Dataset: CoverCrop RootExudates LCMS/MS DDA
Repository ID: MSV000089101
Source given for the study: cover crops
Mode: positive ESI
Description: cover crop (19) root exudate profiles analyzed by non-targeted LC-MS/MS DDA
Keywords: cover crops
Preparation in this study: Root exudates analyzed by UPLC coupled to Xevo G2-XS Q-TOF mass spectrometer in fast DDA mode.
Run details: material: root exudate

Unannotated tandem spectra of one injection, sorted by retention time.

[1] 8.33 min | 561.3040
Product m/z, Relative
461.263, 100
113.099, 38
194.195, 37
149.024, 35
461.274, 34
237.020, 23
462.277, 23
89.065, 21
487.196, 21
478.112, 20
541.958, 20
504.321, 19
526.215, 19
414.913, 18
370.141, 17
445.186, 17
69.072, 16
301.076, 16

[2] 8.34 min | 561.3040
Product m/z, Relative
461.272, 100
541.993, 31
439.123, 27
461.293, 26
330.203, 19
473.227, 18
417.736, 17
543.816, 17
458.227, 15
483.199, 15
106.052, 15
215.104, 15
85.040, 14
124.080, 14
323.271, 14
533.312, 13
229.107, 12
462.260, 12

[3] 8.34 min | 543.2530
Product m/z, Relative
331.168, 100
279.130, 94
439.198, 78
165.092, 70
504.267, 70
151.029, 59
278.101, 59
166.123, 57
336.900, 56
121.107, 52
300.121, 51
514.249, 49
261.043, 48
493.283, 48
374.160, 46
514.269, 44
233.004, 43
281.133, 43

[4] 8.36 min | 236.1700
Product m/z, Relative
219.092, 100
113.949, 96
121.104, 72
108.971, 65
221.116, 64
221.125, 51
208.108, 47
81.070, 42
109.107, 42
193.101, 39
149.139, 37
194.091, 35
84.053, 31
93.072, 30
131.087, 30
96.996, 29
208.082, 27
91.054, 26

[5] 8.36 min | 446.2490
Product m/z, Relative
320.237, 100
364.170, 74
249.156, 63
235.090, 59
418.272, 54
332.226, 53
429.267, 49
444.200, 44
388.191, 42
135.038, 38
403.258, 37
96.095, 32
430.339, 32
289.096, 30
196.967, 27
233.174, 27
99.082, 26
141.087, 26

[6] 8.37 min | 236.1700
Product m/z, Relative
221.121, 100
208.115, 31
95.087, 29
206.095, 27
194.104, 24
219.172, 19
112.075, 15
177.068, 13
81.069, 11
77.043, 8
192.102, 8
177.173, 8
203.075, 8
84.966, 7
95.095, 7
177.088, 7
84.045, 7
93.074, 7

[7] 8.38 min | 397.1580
Product m/z, Relative
295.122, 100
341.132, 39
281.098, 38
223.128, 31
267.137, 24
129.034, 23
281.123, 23
107.055, 16
225.066, 15
341.117, 15
357.203, 15
100.112, 14
149.130, 13
175.111, 12
203.136, 11
239.213, 11
239.062, 10
196.133, 10

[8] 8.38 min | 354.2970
Product m/z, Relative
354.293, 100
249.121, 57
193.122, 55
226.095, 54
239.160, 45
59.055, 43
97.101, 43
267.129, 42
273.150, 42
226.116, 41
336.324, 41
187.007, 40
139.072, 39
198.085, 35
272.884, 35
277.169, 35
149.138, 34
220.207, 34

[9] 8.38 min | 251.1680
Product m/z, Relative
236.139, 100
237.153, 71
209.112, 36
221.115, 22
222.123, 20
221.098, 19
105.067, 18
125.041, 18
237.095, 17
222.131, 17
93.065, 17
180.084, 17
151.010, 16
209.141, 16
97.000, 15
181.095, 15
207.130, 14
224.147, 14

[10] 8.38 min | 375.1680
Product m/z, Relative
335.165, 100
360.239, 22
335.222, 21
357.322, 17
317.110, 13
340.302, 12
239.204, 12
358.245, 12
197.045, 11
211.177, 11
340.238, 11
183.072, 11
268.881, 10
361.182, 10
174.098, 10
292.835, 10
294.113, 10
357.261, 9

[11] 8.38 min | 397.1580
Product m/z, Relative
341.119, 100
357.199, 60
182.108, 54
179.074, 50
114.056, 48
133.109, 47
295.120, 46
225.045, 39
265.096, 31
81.068, 30
175.073, 29
211.059, 28
311.117, 28
342.129, 28
127.053, 27
357.210, 27
224.081, 26
231.126, 26

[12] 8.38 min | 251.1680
Product m/z, Relative
251.168, 100
237.151, 63
236.142, 25
196.115, 21
121.107, 20
207.110, 20
236.131, 19
218.107, 19
81.068, 17
146.084, 16
219.121, 16
213.061, 15
220.108, 14
91.053, 14
151.007, 12
163.072, 11
205.103, 11
55.019, 11

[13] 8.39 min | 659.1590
Product m/z, Relative
229.047, 100
265.106, 89
471.173, 48
230.054, 47
229.037, 31
229.060, 31
266.108, 23
637.846, 22
471.153, 21
371.236, 20
376.107, 17
381.211, 17
413.132, 16
207.070, 14
599.335, 14
641.161, 14
229.070, 14
486.251, 12

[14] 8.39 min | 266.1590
Product m/z, Relative
266.155, 100
236.142, 29
95.091, 27
147.117, 24
160.079, 22
222.136, 21
222.090, 19
194.092, 18
225.199, 17
133.099, 16
144.081, 15
237.155, 15
140.025, 15
113.046, 14
224.063, 14
223.109, 13
135.090, 12
97.068, 12

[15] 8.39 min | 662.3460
Product m/z, Relative
265.104, 100
472.181, 67
216.104, 55
383.091, 49
628.215, 49
207.072, 47
275.204, 42
560.626, 36
360.904, 33
491.168, 31
295.182, 30
355.085, 30
398.183, 30
398.267, 30
565.821, 30
318.936, 29
363.200, 29
419.910, 27

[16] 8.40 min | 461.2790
Product m/z, Relative
461.282, 100
219.055, 73
420.230, 73
374.137, 60
336.187, 57
421.228, 55
133.066, 47
267.113, 47
423.221, 43
425.139, 42
176.084, 39
251.193, 39
338.123, 39
272.170, 38
412.218, 38
432.115, 37
210.035, 36
265.094, 36

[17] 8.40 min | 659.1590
Product m/z, Relative
229.050, 100
265.106, 46
471.180, 15
266.110, 12
207.060, 11
171.012, 8
171.002, 7
230.057, 6
435.104, 6
207.070, 5
606.308, 5
563.259, 5

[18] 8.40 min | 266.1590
Product m/z, Relative
266.156, 100
224.144, 48
161.136, 36
206.109, 35
194.096, 34
171.107, 32
121.102, 30
95.087, 28
238.161, 26
196.116, 25
239.039, 22
220.117, 22
222.121, 21
233.091, 18
138.094, 18
208.115, 18
168.030, 17
220.070, 17

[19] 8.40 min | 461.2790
Product m/z, Relative
177.134, 100
425.242, 86
338.115, 84
220.079, 73
284.135, 73
380.138, 71
253.108, 67
357.798, 65
332.242, 61
254.194, 55
381.046, 55
419.238, 55
427.191, 55
433.285, 53
307.175, 51
331.180, 51
336.239, 51
260.129, 49

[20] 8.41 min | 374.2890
Product m/z, Relative
356.317, 100
173.061, 70
357.325, 20
105.032, 17
95.092, 13
146.080, 12
98.065, 10
297.152, 10
334.146, 9
254.278, 9
149.027, 8
296.298, 8
357.311, 8
109.096, 8
175.114, 7
197.151, 7
356.222, 7
112.115, 7

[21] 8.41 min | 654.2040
Product m/z, Relative
207.067, 100
265.111, 52
413.127, 30
619.199, 25
619.175, 20
471.167, 18
149.022, 14
620.184, 12
189.057, 10
471.154, 10
636.390, 9
472.175, 8
579.358, 7
562.154, 6
505.004, 5
355.078, 5
514.071, 4
243.099, 4

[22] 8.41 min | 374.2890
Product m/z, Relative
356.317, 100
173.060, 65
105.034, 41
105.043, 19
241.102, 15
149.030, 14
357.328, 14
133.030, 13
293.162, 12
293.139, 11
139.130, 11
333.144, 11
338.300, 10
77.044, 10
109.033, 10
225.251, 10
268.311, 10
105.027, 9

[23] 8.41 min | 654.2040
Product m/z, Relative
207.063, 100
265.103, 67
207.074, 44
619.172, 30
471.177, 28
413.121, 25
355.079, 23
620.182, 17
266.108, 15
189.061, 9
561.135, 9
149.026, 8
208.071, 8
619.196, 7
618.373, 6
149.016, 6
169.124, 6
413.143, 5

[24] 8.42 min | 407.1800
Product m/z, Relative
173.059, 100
105.034, 47
367.155, 17
143.100, 17
255.135, 14
343.153, 12
312.216, 12
297.160, 11
79.058, 11
362.217, 10
174.068, 10
237.136, 10
324.129, 10
371.161, 9
209.071, 9
173.098, 8
288.174, 8
256.137, 8

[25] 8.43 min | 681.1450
Product m/z, Relative
207.079, 100
501.116, 94
599.697, 65
362.053, 59
532.190, 57
241.119, 55
455.937, 53
423.075, 51
481.039, 51
230.050, 49
239.133, 49
258.113, 49
445.237, 49
558.283, 49
306.196, 47
474.319, 47
513.237, 47
600.972, 47

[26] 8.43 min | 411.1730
Product m/z, Relative
152.109, 100
370.170, 87
358.221, 56
181.108, 46
265.149, 45
109.055, 37
242.213, 37
320.259, 37
189.054, 36
206.890, 36
284.131, 34
287.093, 32
167.074, 30
198.123, 26
151.077, 25
302.924, 25
98.096, 24
172.086, 24

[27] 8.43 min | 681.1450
Product m/z, Relative
681.154, 100
596.275, 7
276.126, 6
663.439, 6
559.016, 6
428.072, 6
294.078, 6
120.081, 5
381.183, 5
493.759, 5
506.972, 5
561.245, 5
608.218, 5
479.242, 4
359.121, 4
645.167, 4
664.351, 4
403.301, 4

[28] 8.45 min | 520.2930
Product m/z, Relative
433.238, 100
351.174, 93
351.091, 91
235.116, 84
306.215, 73
466.260, 73
474.261, 69
362.215, 62
401.304, 62
503.912, 60
144.075, 58
298.164, 58
383.138, 58
159.090, 56
253.079, 56
402.703, 56
103.074, 53
269.174, 51

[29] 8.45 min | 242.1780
Product m/z, Relative
227.074, 100
227.084, 42
88.075, 40
185.126, 24
228.089, 22
186.088, 22
192.094, 21
91.026, 20
185.143, 19
200.108, 19
105.040, 18
187.094, 17
172.077, 17
212.051, 17
228.079, 17
116.062, 15
107.083, 14
143.070, 14

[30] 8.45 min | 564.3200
Product m/z, Relative
441.795, 100
558.955, 92
547.312, 83
519.109, 52
265.115, 48
361.206, 48
358.227, 43
393.315, 43
217.113, 39
462.992, 39
385.082, 37
147.105, 36
505.221, 35
562.759, 32
441.820, 31
485.173, 31
489.145, 31
162.932, 30

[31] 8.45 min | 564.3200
Product m/z, Relative
529.365, 100
222.130, 44
273.080, 42
157.109, 39
228.089, 39
190.052, 33
447.766, 31
429.188, 30
540.199, 30
250.149, 27
484.133, 27
96.926, 25
284.134, 25
401.084, 25
99.047, 24
168.140, 24
523.281, 24
172.046, 23

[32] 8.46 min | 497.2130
Product m/z, Relative
210.086, 100
211.094, 15
110.038, 12
309.128, 9
110.032, 9
123.041, 7
311.141, 7
309.141, 6
223.091, 6
397.183, 5
209.084, 5
123.049, 4
312.156, 4
311.158, 3
210.838, 2
214.132, 2
212.098, 2
310.141, 2

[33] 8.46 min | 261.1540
Product m/z, Relative
97.070, 100
69.076, 34
91.058, 33
77.040, 29
204.082, 26
121.099, 19
159.112, 19
247.136, 19
204.107, 18
91.051, 18
131.084, 16
81.073, 16
237.135, 16
233.118, 15
145.105, 14
135.109, 13
208.123, 12
246.144, 12

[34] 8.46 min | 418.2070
Product m/z, Relative
203.106, 100
277.146, 70
235.131, 32
263.131, 26
231.103, 23
203.116, 22
281.181, 14
249.148, 13
175.112, 11
278.153, 9
377.194, 7
232.112, 7
264.133, 7
295.145, 7
221.151, 7
309.167, 7
359.227, 5
173.091, 5

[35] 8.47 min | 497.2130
Product m/z, Relative
210.088, 100
110.035, 18
311.147, 13
123.042, 13
309.127, 6
211.094, 6
211.082, 3
110.042, 3
429.189, 3
397.182, 2
211.102, 2
312.174, 2

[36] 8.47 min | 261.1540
Product m/z, Relative
133.074, 100
77.037, 71
97.065, 71
247.074, 64
125.098, 62
247.137, 59
220.113, 56
121.105, 54
145.102, 54
199.864, 53
126.033, 52
191.084, 52
206.075, 49
226.053, 48
98.069, 46
176.058, 46
133.097, 45
161.118, 44

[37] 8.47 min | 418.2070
Product m/z, Relative
203.107, 100
277.146, 57
235.132, 42
263.128, 42
249.156, 25
204.112, 21
231.104, 20
235.147, 11
309.172, 11
281.174, 10
236.134, 10
175.121, 8
147.116, 8
278.148, 7
207.137, 7
175.112, 7
236.143, 7
176.122, 7

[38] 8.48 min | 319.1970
Product m/z, Relative
261.184, 100
301.271, 17
262.190, 15
261.200, 14
233.153, 12
107.083, 11
233.197, 11
147.119, 7
109.105, 7
187.147, 6
157.107, 6
219.141, 5
145.103, 5
234.162, 5
105.070, 5
213.130, 5
121.110, 5
232.214, 4

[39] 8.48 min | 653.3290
Product m/z, Relative
207.071, 100
265.107, 53
569.308, 38
262.051, 37
624.314, 37
399.169, 36
441.258, 34
619.192, 32
413.129, 31
474.259, 31
207.063, 27
631.210, 24
607.240, 21
517.101, 21
610.314, 21
644.175, 21
268.168, 20
555.312, 20

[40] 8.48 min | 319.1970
Product m/z, Relative
261.186, 100
301.268, 20
109.100, 15
233.189, 15
301.197, 13
97.068, 9
249.181, 9
119.086, 9
97.074, 9
186.136, 8
213.126, 7
231.137, 6
185.135, 6
203.106, 6
279.096, 6
245.163, 6
69.072, 5
143.085, 5

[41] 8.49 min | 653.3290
Product m/z, Relative
653.338, 100
84.086, 10
624.845, 9
216.930, 8
413.137, 6
563.326, 5
607.153, 5
572.966, 5
265.105, 4
166.126, 4
149.026, 4
128.143, 4
614.390, 4
534.940, 4
613.183, 3
389.209, 3
207.072, 3
226.141, 3

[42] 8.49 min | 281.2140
Product m/z, Relative
134.096, 100
81.071, 89
224.147, 87
91.055, 66
202.050, 66
264.177, 54
198.128, 51
211.137, 47
238.215, 47
186.120, 45
173.127, 44
147.114, 41
67.053, 35
196.126, 34
253.116, 34
185.123, 33
264.153, 32
121.110, 31

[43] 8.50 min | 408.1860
Product m/z, Relative
324.178, 100
281.157, 80
311.146, 76
408.182, 76
367.146, 67
367.167, 62
253.155, 55
225.084, 54
373.306, 53
156.888, 51
323.172, 51
294.971, 49
159.121, 46
287.146, 41
380.209, 41
236.206, 40
293.097, 34
302.200, 34

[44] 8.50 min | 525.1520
Product m/z, Relative
485.256, 100
237.128, 89
349.200, 78
237.107, 74
237.117, 74
238.123, 65
451.194, 63
333.101, 56
101.057, 52
254.187, 50
425.197, 50
115.080, 46
334.104, 44
452.214, 44
227.072, 43
352.137, 41
83.053, 40
144.079, 40

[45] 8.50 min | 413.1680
Product m/z, Relative
290.134, 100
162.979, 64
357.262, 64
289.135, 62
370.200, 41
381.160, 41
237.121, 37
291.133, 35
350.211, 35
209.105, 34
194.101, 33
267.119, 33
322.222, 33
207.064, 32
354.240, 27
116.913, 25
395.020, 25
289.124, 25

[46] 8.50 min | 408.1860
Product m/z, Relative
283.139, 100
391.207, 100
157.105, 81
253.155, 79
327.157, 75
135.079, 70
169.103, 63
391.192, 54
367.189, 53
225.176, 51
335.238, 51
367.153, 51
208.097, 49
212.090, 47
107.093, 44
137.024, 44
372.316, 44
401.832, 44

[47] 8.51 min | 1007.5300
Product m/z, Relative
1007.518, 100
614.082, 3
868.745, 3
663.394, 2
870.227, 2
507.131, 1
912.669, 1
731.462, 1
966.195, 1
429.189, 1
599.270, 1
178.120, 1
802.728, 1
872.670, 1
1003.220, 1
415.121, 1
756.733, 1
888.913, 1

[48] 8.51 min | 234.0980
Product m/z, Relative
232.122, 100
132.043, 75
119.084, 53
148.067, 49
119.042, 46
105.077, 45
232.110, 42
119.056, 41
218.096, 38
134.065, 37
175.116, 35
206.095, 35
219.101, 35
113.047, 30
118.043, 30
83.050, 26
117.072, 26
152.072, 26

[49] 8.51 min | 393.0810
Product m/z, Relative
311.125, 100
142.940, 57
311.143, 32
312.133, 16
357.128, 12
357.144, 7
155.029, 7
100.114, 6
249.067, 4
358.136, 4
352.207, 3
163.072, 3
133.114, 3
353.163, 3
147.033, 3
352.244, 3
187.147, 2
103.075, 2

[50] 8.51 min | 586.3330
Product m/z, Relative
101.066, 100
545.340, 79
102.065, 75
578.799, 69
291.143, 62
233.145, 55
422.707, 48
557.268, 48
266.062, 44
327.210, 41
475.216, 39
472.140, 37
502.247, 37
510.277, 35
214.970, 34
454.258, 34
547.094, 34
564.350, 34

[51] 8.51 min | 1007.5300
Product m/z, Relative
1007.523, 100
794.418, 2
622.137, 1
495.741, 1
425.239, 1
445.151, 1
913.761, 1
811.531, 1
517.080, 1
867.484, 1
692.317, 1
817.124, 1
599.532, 1
647.314, 1
396.114, 1
507.130, 1
602.250, 1
719.342, 1

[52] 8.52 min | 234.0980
Product m/z, Relative
232.118, 100
206.098, 68
218.100, 45
217.090, 42
232.106, 34
175.120, 31
207.096, 27
133.106, 26
159.115, 25
105.072, 23
151.059, 21
193.091, 21
181.100, 21
131.087, 19
83.092, 17
133.065, 17
190.075, 17
157.100, 15

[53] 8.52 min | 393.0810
Product m/z, Relative
311.128, 100
142.938, 57
312.141, 11
358.139, 6
357.132, 5
304.300, 5
312.120, 4
236.158, 3
236.139, 3
215.147, 2
312.240, 2
352.238, 2
220.126, 2
376.280, 2

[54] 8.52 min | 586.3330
Product m/z, Relative
464.764, 100
457.211, 68
568.401, 61
273.167, 60
101.063, 57
329.216, 51
351.175, 49
546.213, 48
349.187, 43
558.268, 39
447.215, 37
117.067, 36
161.120, 36
329.181, 36
382.138, 36
481.243, 35
499.774, 35
371.125, 33

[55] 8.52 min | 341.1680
Product m/z, Relative
203.108, 100
175.108, 39
175.118, 25
204.110, 16
147.117, 15
176.113, 12
231.100, 9
263.129, 8
185.099, 8
119.084, 8
119.091, 8
159.122, 8
157.105, 7
121.109, 6
147.128, 6
231.139, 5
323.261, 5
258.982, 5

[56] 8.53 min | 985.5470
Product m/z, Relative
423.363, 100
424.360, 27
899.804, 23
582.376, 21
287.088, 20
365.328, 17
405.366, 15
85.034, 15
647.461, 15
648.465, 14
424.374, 13
581.384, 13
311.285, 13
599.402, 13
405.339, 12
323.107, 11
853.827, 10
163.152, 10

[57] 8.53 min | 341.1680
Product m/z, Relative
203.109, 100
175.120, 27
175.111, 25
185.098, 18
147.116, 18
324.277, 12
176.116, 10
157.099, 10
146.114, 9
137.062, 9
159.121, 8
204.108, 8
177.096, 7
129.078, 7
147.130, 7
157.111, 7
301.076, 6
217.137, 6

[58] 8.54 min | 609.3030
Product m/z, Relative
609.295, 100
564.205, 78
284.123, 74
600.810, 57
384.192, 52
141.075, 46
587.845, 36
321.242, 34
317.151, 33
438.229, 33
581.296, 32
327.208, 30
424.711, 30
322.244, 26
502.301, 24
563.309, 24
171.126, 23
247.188, 23

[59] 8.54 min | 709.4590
Product m/z, Relative
311.136, 100
436.192, 83
423.209, 58
277.083, 57
521.718, 57
664.069, 48
669.153, 44
680.890, 43
465.819, 42
311.120, 42
225.135, 39
670.307, 38
511.198, 36
188.048, 33
423.262, 33
670.244, 33
239.185, 32
366.031, 31

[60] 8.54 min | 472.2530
Product m/z, Relative
273.160, 100
222.114, 94
472.253, 65
211.188, 64
455.303, 41
315.115, 33
414.186, 31
298.047, 29
252.144, 28
396.203, 27
432.234, 26
273.148, 24
431.259, 22
381.324, 21
303.116, 19
461.275, 19
369.239, 19
142.942, 18

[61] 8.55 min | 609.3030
Product m/z, Relative
609.297, 100
591.656, 94
406.206, 46
311.133, 46
225.123, 37
574.230, 32
184.072, 29
527.284, 27
482.273, 24
502.260, 24
421.215, 24
510.091, 24
527.829, 22
395.710, 21
195.111, 20
166.086, 18
353.164, 18
370.823, 18

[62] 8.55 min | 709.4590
Product m/z, Relative
709.453, 100
311.125, 13
343.138, 13
444.991, 8
633.372, 6
281.185, 6
295.118, 6
621.185, 5
669.089, 5
669.215, 5
369.223, 4
519.153, 4
208.058, 4
410.191, 4
572.124, 4
652.958, 4
506.981, 4
301.082, 4

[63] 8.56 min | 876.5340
Product m/z, Relative
876.539, 100
859.502, 35
860.514, 24
177.109, 19
105.072, 19
89.070, 17
221.146, 13
599.361, 13
225.130, 12
795.012, 11
397.251, 11
270.157, 10
235.131, 10
447.278, 9
784.053, 9
423.195, 9
459.175, 8
868.987, 8

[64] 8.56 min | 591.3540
Product m/z, Relative
551.261, 100
232.101, 84
274.230, 79
186.156, 77
373.148, 67
292.980, 65
504.297, 65
364.124, 63
269.126, 60
403.228, 60
274.174, 58
393.197, 58
546.285, 56
208.065, 53
392.723, 51
436.200, 51
107.085, 49
133.083, 49

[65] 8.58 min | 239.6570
Product m/z, Relative
200.201, 100
88.076, 22
102.092, 19
116.108, 8
130.122, 4

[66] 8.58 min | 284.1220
Product m/z, Relative
266.188, 100
155.093, 60
145.067, 57
256.177, 44
199.114, 43
213.151, 38
179.009, 38
266.198, 33
156.095, 31
201.130, 30
143.086, 27
252.092, 27
77.029, 26
240.190, 25
175.156, 23
159.122, 22
159.083, 20
250.186, 20

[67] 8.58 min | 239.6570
Product m/z, Relative
200.200, 100
88.076, 27
102.091, 21
116.108, 7
74.059, 2
130.121, 2

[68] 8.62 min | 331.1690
Product m/z, Relative
180.172, 100
138.129, 75
196.207, 63
152.140, 58
291.183, 53
291.174, 35
180.184, 30
313.219, 29
166.163, 28
195.194, 26
314.290, 26
163.043, 23
208.030, 22
314.251, 20
313.242, 20
222.110, 20
295.228, 17
152.148, 16

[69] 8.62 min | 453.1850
Product m/z, Relative
265.188, 100
446.351, 81
413.282, 77
329.101, 71
421.207, 69
357.178, 63
299.263, 62
331.703, 62
413.237, 60
196.147, 58
210.072, 58
380.237, 54
393.168, 54
193.131, 52
393.255, 52
416.285, 50
138.102, 48
335.186, 48

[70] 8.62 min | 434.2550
Product m/z, Relative
337.242, 100
272.124, 72
357.140, 62
394.118, 55
98.981, 49
417.360, 43
121.071, 41
149.025, 41
305.798, 41
161.095, 38
311.094, 35
205.163, 34
226.017, 34
160.044, 32
247.170, 32
341.024, 32
161.041, 31
244.119, 31

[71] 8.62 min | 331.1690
Product m/z, Relative
180.174, 100
152.151, 66
152.142, 55
214.171, 37
166.159, 34
195.200, 29
314.277, 28
291.172, 23
313.269, 21
138.126, 19
291.182, 18
196.207, 18
219.123, 16
314.292, 16
140.143, 14
249.116, 13
182.196, 13
98.093, 12

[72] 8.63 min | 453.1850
Product m/z, Relative
418.679, 100
413.160, 75
171.109, 48
348.181, 48
337.160, 45
328.228, 42
377.134, 42
81.050, 38
447.240, 37
379.168, 29
206.104, 28
335.188, 28
107.967, 27
253.137, 27
380.194, 27
435.327, 27
426.190, 26
326.031, 25

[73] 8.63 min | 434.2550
Product m/z, Relative
98.985, 100
233.083, 40
343.013, 39
335.158, 37
399.183, 36
393.193, 34
379.176, 31
145.070, 30
154.165, 30
307.162, 27
343.124, 26
207.107, 25
334.133, 25
227.114, 24
137.055, 21
269.113, 21
397.194, 21
249.109, 20

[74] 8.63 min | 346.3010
Product m/z, Relative
298.308, 100
298.321, 58
258.061, 23
88.078, 21
328.333, 20
328.303, 20
299.323, 19
118.085, 16
328.260, 13
299.308, 12
235.080, 10
123.122, 9
118.092, 9
329.310, 9
328.229, 8
154.159, 8
212.128, 8
282.950, 7
